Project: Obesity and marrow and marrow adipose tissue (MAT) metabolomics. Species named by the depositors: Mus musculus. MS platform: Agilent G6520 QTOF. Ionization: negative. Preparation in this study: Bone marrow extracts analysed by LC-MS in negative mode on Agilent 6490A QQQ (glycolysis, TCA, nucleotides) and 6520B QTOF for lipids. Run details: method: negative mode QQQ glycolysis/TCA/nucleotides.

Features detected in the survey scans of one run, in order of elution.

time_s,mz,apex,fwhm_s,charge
1178,504.294,8.4e2,25,-
1178,531.299,6.4e2,22,-
1178,345.089,6.1e2,8,-
1178,397.869,5.2e2,9,-
1179,155.947,5.1e2,16,-
1179,119.035,5.0e2,21,-
1179,681.347,4.3e2,10,-
1179,235.921,3.5e2,10,-
1181,499.273,4.7e2,10,-
1182,398.863,5.4e2,22,-
1182,514.289,4.0e2,6,-
1182,579.336,3.4e2,9,-
1183,327.018,8.0e2,25,-
1183,313.904,5.7e2,22,-
1183,663.333,4.0e2,8,-
1184,279.232,6.3e2,14,-
1185,249.111,6.5e2,6,-
1185,306.070,3.5e2,12,-
1186,371.872,8.2e2,21,-
1186,368.884,4.9e2,12,-
1186,350.861,4.1e2,12,-
1186,516.278,3.5e2,14,-
1187,330.920,7.8e2,24,-
1187,233.061,5.6e2,9,-
1187,671.331,5.1e2,9,-
1187,367.883,4.6e2,9,-
1187,401.203,3.5e2,13,-
1188,309.099,5.5e2,13,-
1188,136.934,3.5e2,10,-
1188,156.945,3.5e2,15,-
1189,270.899,8.4e2,17,-
1189,259.922,7.2e2,22,-
1189,472.253,4.6e2,9,-
1189,408.284,3.9e2,9,-
1191,337.899,8.7e2,38,-
1191,235.923,4.3e2,12,-
1193,327.016,7.9e2,36,-
1193,290.908,6.9e2,45,-
1193,345.092,6.4e2,35,-
1193,313.908,5.3e2,14,-
1193,372.863,5.2e2,25,-
1193,398.859,4.8e2,10,-
1193,434.299,4.5e2,16,-
1193,380.910,3.6e2,6,-
1194,635.359,7.7e2,30,-
1194,477.265,6.7e2,37,-
1194,274.051,5.5e2,33,-
1194,485.263,4.9e2,27,-
1194,527.276,4.5e2,20,-
1194,637.350,4.3e2,5,-
1194,474.260,4.2e2,7,-
1194,471.258,3.6e2,5,-
1195,284.268,7.4e2,29,-
1195,502.275,6.3e2,10,-
1195,449.292,5.7e2,51,-
1195,419.216,5.5e2,37,-
1196,517.284,6.3e2,23,-
1196,446.238,6.1e2,21,-
1196,546.316,3.9e2,16,-
1196,332.914,3.5e2,7,-
1197,505.285,8.2e2,27,-
1198,444.865,5.1e2,34,-
1199,209.935,8.1e2,45,-
1199,516.293,3.8e2,22,-
1201,398.864,5.6e2,6,-
1201,471.264,5.5e2,5,-
1201,250.980,4.0e2,9,-
1202,472.246,5.4e2,8,-
1203,367.890,5.2e2,20,-
1204,348.876,7.4e2,16,-
1204,430.837,5.9e2,36,-
1204,531.308,5.6e2,18,-
1204,260.919,4.4e2,8,-
1204,474.247,3.4e2,10,-
1205,491.267,6.8e2,15,-
1205,372.864,5.8e2,6,-
1207,257.928,8.1e2,34,-
1207,464.267,5.4e2,37,-
1207,663.346,4.1e2,18,-
1208,198.953,7.7e2,8,-
1209,274.053,7.4e2,14,-
1209,237.007,6.9e2,6,-
1209,270.900,6.5e2,12,-
1209,309.102,6.2e2,61,-
1209,155.033,6.0e2,6,-
1209,673.336,4.5e2,20,-
1209,456.829,4.1e2,22,-
1210,517.288,7.6e2,15,-
1210,446.237,7.5e2,61,-
1210,136.936,5.8e2,61,-
1210,419.212,5.5e2,20,-
1210,434.301,5.4e2,26,-
1210,445.237,5.1e2,15,-
1210,532.313,5.0e2,29,-
1210,176.046,4.1e2,14,-
1211,412.826,7.9e2,35,-
1211,499.279,6.1e2,15,-
1211,372.869,5.9e2,6,-
1211,447.275,5.1e2,10,-
1211,398.864,4.9e2,26,-
1212,472.252,5.6e2,25,-
1212,326.023,3.6e2,5,-
1212,432.269,3.5e2,10,-
1213,259.925,5.3e2,7,-
1213,546.316,5.3e2,6,-
1213,474.258,4.9e2,5,-
1213,155.948,4.8e2,12,-
1213,502.265,4.6e2,9,-
1213,697.348,4.1e2,8,-
1213,681.352,3.6e2,8,-
1214,477.270,6.4e2,31,-
1214,420.222,4.6e2,5,-
1214,444.865,4.1e2,15,-
1215,214.914,6.1e2,19,-
1217,372.867,5.2e2,6,-
1217,168.989,4.7e2,18,-
1217,211.931,4.0e2,9,-
1218,446.239,4.5e2,7,-
1219,284.270,8.3e2,23,-
1219,306.078,5.7e2,9,-
1219,477.261,5.2e2,25,-
1219,156.943,3.8e2,16,-
1220,418.228,7.9e2,15,-
1220,330.919,7.3e2,13,-
1220,449.295,6.3e2,7,-
1220,802.037,5.9e2,7,-
1221,309.506,7.8e2,5,-
1222,491.269,5.4e2,9,-
1222,637.350,4.2e2,10,-
1222,279.231,4.0e2,15,-
1223,279.236,5.7e2,8,-
1223,291.091,3.9e2,12,-
1225,502.274,4.1e2,9,-
1226,529.294,8.1e2,89,-
1226,411.080,7.9e2,15,-
1226,505.286,7.4e2,10,-
1226,379.993,3.6e2,12,-
1227,417.100,8.3e2,7,-
1227,418.230,7.0e2,24,-
1227,129.022,6.2e2,12,-
1228,348.875,5.8e2,9,-
1228,179.029,5.6e2,7,-
1229,371.975,7.3e2,11,-
1229,377.998,7.0e2,10,-
1229,134.037,6.5e2,8,-
1229,485.270,6.3e2,23,-
1229,450.950,6.2e2,11,-
1229,179.032,4.1e2,10,-
1229,199.043,3.7e2,7,-
1230,456.970,5.5e2,14,-
1230,176.044,4.2e2,7,-
1230,293.995,3.6e2,11,-
1230,155.948,3.5e2,8,-
1230,117.018,3.4e2,6,-
1231,196.037,5.0e2,11,-
1231,419.222,4.8e2,5,-
1232,442.871,5.4e2,5,-
1234,335.901,6.9e2,14,-
1235,430.834,5.6e2,21,-
1235,327.015,5.3e2,6,-
1235,517.293,4.9e2,4,-
1235,531.309,4.3e2,10,-
1236,505.280,8.4e2,9,-
1236,499.282,5.5e2,45,-
1236,440.875,5.4e2,6,-
1236,276.931,4.5e2,21,-
1236,152.986,3.7e2,7,-
1237,372.865,5.6e2,6,-
1237,119.032,5.0e2,16,-
1237,260.918,4.4e2,10,-
1237,272.885,3.8e2,7,-
1237,408.280,3.6e2,7,-
1237,212.931,3.4e2,13,-
1238,309.105,6.7e2,8,-
1238,434.298,5.5e2,22,-
1238,398.868,5.3e2,16,-
1239,116.073,5.8e2,8,-
1239,270.898,5.7e2,12,-
1239,402.998,4.7e2,16,-
1240,348.878,6.4e2,21,-
1240,447.269,5.1e2,9,-
1240,460.234,4.8e2,27,-
1242,419.213,5.5e2,16,-
1242,477.263,5.2e2,8,-
1243,470.257,8.6e2,94,-
1243,473.271,7.8e2,36,-
1243,472.251,7.6e2,8,-
1243,194.906,5.0e2,12,-
1243,444.869,4.8e2,9,-
1243,673.343,4.7e2,11,-
1244,505.282,7.0e2,20,-
1244,367.886,4.0e2,14,-
1245,491.273,5.1e2,40,-
1247,442.865,7.4e2,20,-
1248,257.928,7.0e2,9,-
1249,209.935,7.6e2,44,-
1250,274.053,6.1e2,11,-
1250,637.332,5.8e2,13,-
1250,532.320,5.6e2,14,-
1250,516.292,5.3e2,17,-
1250,440.872,5.0e2,23,-
1250,475.276,4.9e2,11,-
1250,474.260,4.8e2,6,-
1250,490.808,4.7e2,42,-
1251,327.020,6.3e2,13,-
1251,637.341,6.3e2,33,-
1251,211.932,4.3e2,8,-
1252,531.316,4.9e2,7,-
1252,460.235,4.5e2,19,-
1252,447.265,4.0e2,13,-
1253,259.925,5.7e2,15,-
1253,233.063,4.7e2,11,-
1253,697.351,4.4e2,10,-
1253,176.043,3.7e2,18,-
1255,444.868,6.4e2,25,-
1255,313.909,5.7e2,41,-
1256,671.336,6.0e2,61,-
1256,402.996,3.6e2,14,-
1257,490.282,8.3e2,34,-
1257,330.922,8.1e2,57,-
1257,395.870,6.7e2,52,-
1257,419.219,6.0e2,11,-
1257,477.270,5.9e2,14,-
1257,663.344,5.5e2,35,-
1257,348.881,5.2e2,9,-
1257,194.906,4.6e2,12,-
1257,440.877,4.2e2,15,-
1257,390.254,4.1e2,16,-
1257,518.851,3.6e2,16,-
1258,517.283,8.5e2,25,-
1258,345.091,5.5e2,33,-
1258,284.271,5.3e2,7,-
1258,477.261,5.0e2,10,-
1258,474.253,4.1e2,10,-
1258,485.270,3.8e2,9,-
1258,368.887,3.5e2,10,-
1259,513.298,8.5e2,39,-
1259,279.230,4.5e2,6,-
1259,506.300,4.2e2,13,-
1259,516.295,3.9e2,8,-
1260,257.924,7.0e2,9,-
1260,327.018,6.5e2,47,-
1261,398.865,7.8e2,39,-
1262,505.291,6.0e2,11,-
1262,367.889,4.7e2,26,-
1262,347.879,3.5e2,6,-
1263,259.921,5.7e2,33,-
1263,434.300,5.4e2,13,-
1265,339.035,6.2e2,48,-
1265,274.056,4.0e2,17,-
1268,168.990,4.7e2,6,-
1270,294.888,7.7e2,14,-
1270,199.804,7.6e2,28,-
1270,155.947,7.1e2,12,-
1270,284.268,7.1e2,100,-
1270,445.238,4.7e2,8,-
1270,276.934,4.2e2,11,-
1270,119.030,4.1e2,11,-
1270,194.907,3.9e2,16,-
1271,294.892,8.6e2,12,-
1271,635.359,6.6e2,82,-
1271,477.265,5.4e2,17,-
1271,313.911,5.2e2,12,-
1271,402.997,5.2e2,5,-
1271,279.234,4.6e2,12,-
1271,116.071,4.6e2,39,-
1271,491.272,4.5e2,33,-
1272,397.866,8.3e2,148,-
1272,473.272,7.3e2,29,-
1272,499.282,5.8e2,58,-
1272,591.332,3.8e2,9,-
1273,464.274,5.9e2,10,-
1274,442.869,8.2e2,40,-
1274,505.282,6.7e2,25,-
1274,449.291,4.9e2,28,-
1275,348.876,8.3e2,41,-
1276,198.953,8.2e2,16,-
1276,313.906,6.1e2,30,-
1276,274.051,5.1e2,16,-
1276,486.255,4.4e2,17,-
1277,456.833,5.9e2,82,-
1277,474.258,5.0e2,12,-
1278,418.229,7.7e2,26,-
1278,260.921,6.7e2,32,-
1278,430.837,6.5e2,20,-
1278,485.265,5.8e2,37,-
1278,368.886,3.8e2,10,-
1279,515.285,8.4e2,39,-
1279,531.307,5.1e2,7,-
1280,534.811,8.1e2,82,-
1280,111.009,4.3e2,11,-
1283,309.101,7.1e2,25,-
1283,214.913,4.7e2,15,-
1284,502.264,6.1e2,9,-
1284,345.091,5.5e2,9,-
1284,274.055,4.6e2,8,-
1284,156.943,4.2e2,19,-
1284,276.935,4.1e2,8,-
1284,434.299,3.4e2,14,-
1285,290.907,7.5e2,15,-
1285,338.900,6.0e2,13,-
1285,440.871,4.9e2,25,-
1285,353.857,3.6e2,11,-
1286,490.288,5.9e2,22,-
1286,136.934,5.1e2,11,-
1287,445.239,5.2e2,17,-
1287,531.303,4.8e2,11,-
1287,447.275,4.6e2,8,-
1288,419.215,4.3e2,15,-
1289,504.000,4.6e2,8,-
1289,637.343,4.1e2,20,-
1290,330.919,8.7e2,8,-
1290,473.266,7.5e2,44,1
1290,270.901,5.2e2,15,-
1291,257.932,7.7e2,9,-
1291,338.896,7.0e2,28,-
1291,249.973,5.4e2,6,-
1291,464.268,5.0e2,13,-
1291,168.989,4.4e2,33,-
1291,486.259,4.0e2,6,-
1292,260.919,4.2e2,20,-
1296,164.836,7.3e2,19,-
1296,475.843,4.9e2,46,-
1297,430.837,7.2e2,13,-
1298,490.803,4.5e2,24,-
1300,515.283,7.2e2,4,-
1300,339.033,5.4e2,19,-
1300,472.257,4.3e2,10,-
1300,332.136,3.8e2,15,-
1302,681.344,4.2e2,15,-
1302,233.063,4.2e2,5,-
1303,472.249,5.1e2,10,-
1303,332.918,3.9e2,12,-
1303,460.235,3.5e2,14,-
1304,504.297,8.4e2,13,-
1304,490.283,7.9e2,27,-
1304,134.893,5.0e2,14,-
1304,486.257,4.1e2,6,-
1304,214.917,3.8e2,10,-
1305,505.283,8.6e2,19,-
1305,372.868,7.9e2,93,-
1305,284.267,7.6e2,18,-
1305,517.282,6.7e2,9,-
1305,279.233,6.0e2,4,-
1305,176.045,5.0e2,25,-
1305,456.838,4.1e2,11,-
1305,471.262,3.9e2,9,-
1305,235.923,3.7e2,5,-
1305,444.863,3.6e2,9,-
1306,513.297,7.1e2,60,-
1306,418.225,5.5e2,15,-
1306,194.905,5.0e2,6,-
1306,434.297,4.8e2,11,-
1306,156.944,4.7e2,21,-
1307,290.907,8.6e2,41,-
1307,531.310,4.8e2,8,-
1307,276.933,4.3e2,15,-
1308,464.272,5.3e2,25,-
1308,348.880,4.9e2,13,-
1310,403.000,4.2e2,9,-
1310,532.316,4.1e2,14,-
1310,473.848,3.5e2,8,-
1311,486.261,5.3e2,17,-
1312,397.862,5.9e2,7,-
1312,313.912,5.8e2,7,-
1312,284.270,5.5e2,5,-
1313,249.975,8.3e2,27,-
1313,343.996,6.8e2,57,-
1313,635.354,6.4e2,34,-
1313,446.237,5.1e2,23,-
1313,502.268,4.5e2,13,-
1313,475.838,4.2e2,12,-
1314,534.807,7.0e2,7,-
1314,256.236,6.4e2,13,-
1314,274.050,4.4e2,10,-
1315,209.934,7.5e2,61,-
1315,199.804,6.1e2,21,-
1316,330.922,8.0e2,27,-
1316,419.216,5.3e2,14,-
1317,270.900,6.1e2,20,-
1317,345.088,5.1e2,22,-
1317,233.060,4.3e2,4,-
1317,426.019,3.8e2,8,-
1318,348.873,6.6e2,25,-
1318,490.800,4.6e2,4,-
1318,408.281,4.1e2,18,-
1318,332.919,4.0e2,10,-
1319,371.869,8.1e2,84,-
1319,309.106,7.4e2,12,-
1319,284.267,6.3e2,10,-
1319,279.234,5.2e2,31,-
1319,440.872,4.7e2,25,-
1320,444.862,5.1e2,12,-
1320,447.274,4.6e2,8,-
1320,235.921,3.8e2,39,-
1321,505.282,7.4e2,39,-
1321,578.819,3.5e2,22,-
1322,485.263,4.0e2,25,-
1322,531.306,3.8e2,7,-
1323,257.929,7.9e2,13,-
